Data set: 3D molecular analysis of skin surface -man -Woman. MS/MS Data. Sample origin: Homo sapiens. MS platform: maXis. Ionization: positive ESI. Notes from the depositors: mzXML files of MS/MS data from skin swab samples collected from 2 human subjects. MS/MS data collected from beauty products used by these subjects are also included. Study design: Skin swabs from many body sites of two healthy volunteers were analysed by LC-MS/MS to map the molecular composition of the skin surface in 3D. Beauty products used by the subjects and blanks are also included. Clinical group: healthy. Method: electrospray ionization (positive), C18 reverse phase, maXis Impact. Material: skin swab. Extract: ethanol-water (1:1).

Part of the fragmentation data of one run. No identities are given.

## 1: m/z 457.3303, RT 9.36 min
96.086   893
205.794   732
296.775   821
303.078   750
315.011   821
345.213   1000
346.210   536
346.785   143
394.698   375
402.253   732
421.410   750
438.430   625
455.309   482
455.331   661
455.342   983
455.386   875

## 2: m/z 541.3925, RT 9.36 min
135.002   511
156.985   455
226.955   455
250.260   704
270.979   1000
271.976   398
272.999   557
336.008   386
339.061   466
360.968   523
383.335   489
406.963   455
463.350   386
474.945   455
497.267   443
507.293   477
520.352   500
538.339   409
538.871   375
539.273   398
539.431   443
539.463   511

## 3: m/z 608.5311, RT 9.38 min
127.152   553
203.015   517
226.953   517
227.204   482
255.271   776
270.973   1000
271.989   635
296.289   553
313.307   541
314.321   906
315.223   517
361.033   517
390.393   529
404.926   529
428.026   506
428.858   517
474.939   882
563.484   765
593.301   506
604.854   717
605.481   576
606.401   565

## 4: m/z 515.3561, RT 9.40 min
148.093   303
163.089   303
174.022   295
200.057   230
204.890   287
226.949   713
270.982   836
309.989   516
314.241   377
315.004   516
322.247   270
324.899   311
373.288   459
381.293   246
447.346   295
452.416   492
505.243   246
512.403   1000
512.509   394
513.200   328
513.263   328
513.404   361

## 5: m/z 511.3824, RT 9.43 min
119.965   201
142.940   497
146.933   196
226.955   169
242.930   460
243.961   201
270.981   180
309.984   360
377.208   254
443.227   212
444.313   175
469.165   233
469.346   217
492.266   164
505.542   164
506.438   175
508.361   196
508.419   222
508.590   159
509.254   190
509.383   746
509.416   1000

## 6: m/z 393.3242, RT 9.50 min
87.005   1000
161.970   491
197.982   526
229.191   649
239.059   596
245.957   509
256.963   561
267.881   789
311.756   561
313.142   544
323.051   561
324.343   631
327.224   526
327.941   807
335.140   491
354.165   561
369.977   509
371.743   877
386.228   491
388.029   544
391.093   631
391.282   544

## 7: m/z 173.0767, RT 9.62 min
104.948   123
113.410   104
171.065   107
173.077   1000

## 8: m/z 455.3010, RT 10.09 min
109.101   536
230.932   454
233.072   330
244.163   639
270.978   320
313.197   505
317.931   371
320.858   464
330.016   516
332.221   423
371.122   412
387.163   433
396.772   526
401.222   454
424.255   505
451.380   495
452.280   402
453.157   433
453.199   402
453.229   392
453.524   1000

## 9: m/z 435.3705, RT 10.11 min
142.122   213
226.956   333
228.956   208
235.194   208
270.261   284
301.179   268
303.182   279
320.873   240
367.092   268
389.178   229
413.215   208
433.116   240
433.131   197
433.159   186
433.206   213
433.368   361
435.376   1000

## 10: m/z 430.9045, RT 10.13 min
158.960   189
205.977   131
226.871   71
226.953   1000
227.125   109
227.188   83
231.086   69
277.174   117
294.936   97
300.975   103
311.306   83
359.174   60
362.933   134
363.202   137
365.135   86
370.355   51
410.440   83
428.223   106
428.301   100
429.315   106

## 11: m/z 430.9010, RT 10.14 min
120.918   182
156.993   116
158.964   288
185.884   112
220.162   144
223.077   116
226.948   1000
227.953   168
228.959   116
294.933   130
312.286   151
316.874   161
318.052   126
330.337   109
331.199   91
362.929   214
406.755   193
428.230   98
428.271   168
428.424   133
428.733   95
429.323   130
